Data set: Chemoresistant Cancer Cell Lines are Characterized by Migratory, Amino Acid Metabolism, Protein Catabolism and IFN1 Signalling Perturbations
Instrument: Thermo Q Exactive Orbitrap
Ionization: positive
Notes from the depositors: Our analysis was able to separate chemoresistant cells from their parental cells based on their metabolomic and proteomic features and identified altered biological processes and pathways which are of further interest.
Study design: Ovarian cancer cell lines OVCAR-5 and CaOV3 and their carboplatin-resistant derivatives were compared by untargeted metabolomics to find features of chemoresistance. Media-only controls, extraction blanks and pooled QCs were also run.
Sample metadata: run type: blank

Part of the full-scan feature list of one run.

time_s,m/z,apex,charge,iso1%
474,128.1070,8.7e5,-,-
474,503.7145,5.6e5,-,-
474,217.1071,4.1e5,-,-
474,126.1027,3.8e5,-,-
475,145.0112,4.6e5,-,-
475,234.0081,3.6e5,-,-
476,139.0502,5.6e5,-,-
476,355.2229,5.4e5,-,-
476,106.9570,4.8e5,-,-
477,508.7058,5.6e5,-,-
478,332.1220,9.0e5,-,-
479,413.2886,7.4e5,-,-
479,120.9823,3.9e5,-,-
480,131.9616,1.2e6,-,-
480,104.9589,1.0e6,-,-
480,340.2168,8.5e5,-,-
480,335.8092,7.6e5,-,-
480,289.0972,5.5e5,-,-
480,326.8286,5.3e5,-,-
480,336.1803,5.2e5,-,-
480,616.4291,4.0e5,-,-
481,513.6752,5.3e5,-,-
483,145.0312,1.1e6,-,-
484,144.1036,6.7e5,-,-
484,145.8683,6.6e5,-,-
486,168.9461,4.4e5,-,-
487,146.9622,9.6e5,-,-
487,232.1908,6.5e5,-,-
487,146.9350,7.9e5,-,-
487,144.9276,7.2e5,-,-
489,146.9581,9.2e5,-,-
490,118.0824,5.4e5,-,-
491,144.9567,8.4e5,-,-
491,220.8945,4.5e5,-,-
492,213.1232,5.4e5,-,-
493,147.0289,6.8e5,-,-
493,511.6768,5.0e5,-,-
494,724.5692,7.3e5,-,-
495,129.9581,5.3e5,-,-
495,233.9539,5.3e5,-,-
496,220.1697,6.9e5,-,-
496,343.3048,4.5e5,-,-
497,462.8503,7.0e5,-,-
497,595.6401,5.4e5,-,-
497,326.8231,5.2e5,-,-
497,313.1752,4.1e5,-,-
498,151.0966,5.8e5,-,-
498,133.9597,4.7e5,-,-
499,233.9391,1.0e6,-,-
499,146.9643,9.2e5,-,-
499,146.9320,7.8e5,-,-
500,242.7922,7.7e5,-,-
500,279.1587,6.6e5,-,-
502,356.2792,7.1e5,-,-
503,329.8450,6.4e5,-,-
503,419.0567,6.1e5,-,-
503,175.1192,4.9e5,-,-
504,343.3074,4.7e5,-,-
505,194.8940,4.4e5,-,-
506,212.0326,3.9e5,-,-
507,462.3498,1.2e6,-,-
507,217.0334,8.4e5,-,-
507,355.2227,7.3e5,-,-
507,106.9570,5.8e5,-,-
507,217.1073,4.8e5,-,-
507,171.1491,3.8e5,-,-
508,147.0263,8.5e5,-,-
508,128.0708,5.1e5,-,-
509,92.0583,4.9e5,-,-
509,303.9681,4.3e5,-,-
510,160.9166,5.1e5,-,-
511,145.0080,9.8e5,-,-
511,413.2891,6.7e5,-,-
511,232.1904,4.9e5,-,-
513,235.0805,7.1e5,-,-
513,505.7130,4.3e5,-,-
514,235.9378,1.2e6,-,-
514,462.8503,7.6e5,-,-
514,240.7939,4.6e5,-,-
515,336.1805,4.2e5,-,-
516,146.9643,8.6e5,-,-
517,105.9574,4.4e5,-,-
518,250.1186,5.5e5,-,-
518,190.1078,3.6e5,-,-
519,146.9996,1.1e6,-,-
519,213.1233,5.9e5,-,-
519,168.9463,5.2e5,-,-
520,289.0969,5.4e5,-,-
520,114.0916,4.2e5,-,-
521,231.1337,4.3e5,-,-
522,227.1874,7.3e5,-,-
522,314.2804,6.4e5,-,-
523,118.0824,4.8e5,-,-
524,413.2886,7.3e5,-,-
524,279.1590,6.7e5,-,-
524,125.9536,5.6e5,-,-
525,419.0560,6.5e5,-,-
525,340.7387,6.4e5,-,-
525,445.1652,6.2e5,-,-
525,249.1848,5.7e5,-,-
525,120.9823,4.4e5,-,-
526,209.1652,9.7e5,-,-
526,351.7518,8.1e5,-,-
526,239.1389,6.1e5,-,-
528,150.1125,8.2e5,-,-
528,591.6443,4.5e5,-,-
529,151.0968,5.3e5,-,-
530,103.9506,7.0e5,-,-
532,235.8884,6.6e5,-,-
532,139.0503,5.5e5,-,-
534,147.0284,8.0e5,-,-
534,227.1873,6.5e5,-,-
534,128.0708,5.2e5,-,-
535,413.2882,8.3e5,-,-
535,104.1070,6.5e5,-,-
535,113.0710,5.2e5,-,-
535,213.1233,4.3e5,-,-
535,105.9577,4.3e5,-,-
537,103.9606,3.7e5,-,-
538,239.1273,4.8e5,-,-
540,331.2543,8.9e5,-,-
540,326.8230,5.9e5,-,-
540,133.9598,5.5e5,-,-
540,175.1193,3.9e5,-,-
541,139.0503,7.9e5,-,-
541,421.0555,5.7e5,-,-
541,511.6783,3.8e5,-,-
542,419.2937,5.7e5,-,-
543,160.0967,9.8e5,-,-
543,233.8907,6.6e5,-,-
543,129.9579,4.0e5,-,-
544,114.0915,6.0e5,-,-
544,212.0327,3.6e5,-,-
545,331.8131,9.0e5,-,-
545,142.0862,8.8e5,-,-
545,419.0567,5.3e5,-,-
545,326.8285,4.4e5,-,-
545,160.9168,4.2e5,-,-
546,146.9308,5.5e5,-,-
546,239.1389,5.3e5,-,-
547,279.1589,5.6e5,-,-
547,240.7937,5.4e5,-,-
547,232.1905,4.9e5,-,-
547,370.0130,4.7e5,-,-
547,472.3778,7.6e5,-,-
547,128.0710,4.4e5,-,-
548,172.1163,9.4e5,-,-
548,126.1028,5.0e5,-,-
549,146.9998,1.3e6,-,-
549,146.9359,5.4e5,-,-
549,103.9515,4.7e5,-,-
550,239.1273,3.7e5,-,-
550,287.8152,3.4e5,-,-
552,231.1339,6.9e5,-,-
552,340.2170,6.8e5,-,-
552,373.2586,5.5e5,-,-
552,171.1490,5.4e5,-,-
552,158.1541,4.5e5,-,-
552,193.1426,4.4e5,-,-
555,249.1847,6.9e5,-,-
556,236.0730,4.4e5,-,-
556,133.9597,4.3e5,-,-
557,103.9505,4.6e5,-,-
557,332.1219,7.1e5,-,-
557,335.8093,7.1e5,-,-
557,88.0757,6.0e5,-,-
558,395.2150,7.7e5,-,-
558,121.9626,3.7e5,-,-
559,147.0032,9.0e5,-,-
559,445.1658,6.2e5,-,-
559,242.7922,5.5e5,-,-
559,239.1389,4.5e5,-,-
561,105.9495,4.7e5,-,-
562,125.9535,7.0e5,-,-
562,212.0328,5.8e5,-,-
562,419.2940,4.4e5,-,-
564,222.1122,6.3e5,-,-
564,160.9166,4.3e5,-,-
565,146.9643,1.0e6,-,-
565,146.9352,6.1e5,-,-
566,120.9823,6.6e5,-,-
566,225.1314,4.9e5,-,-
566,168.9460,3.8e5,-,-
568,175.1192,6.0e5,-,-
568,209.1648,5.4e5,-,-
568,146.0813,4.7e5,-,-
568,326.8285,4.0e5,-,-
568,231.1339,6.1e5,-,-
568,241.1542,3.5e5,-,-
569,233.9390,9.4e5,-,-
569,105.9574,4.9e5,-,-
570,370.7524,6.2e5,-,-
570,222.1124,4.7e5,-,-
570,126.1027,4.6e5,-,-
571,335.8089,7.9e5,-,-
571,421.0555,5.0e5,-,-
573,340.2171,6.5e5,-,-
573,232.1904,4.8e5,-,-
574,213.1233,6.2e5,-,-
574,150.1123,6.0e5,-,-
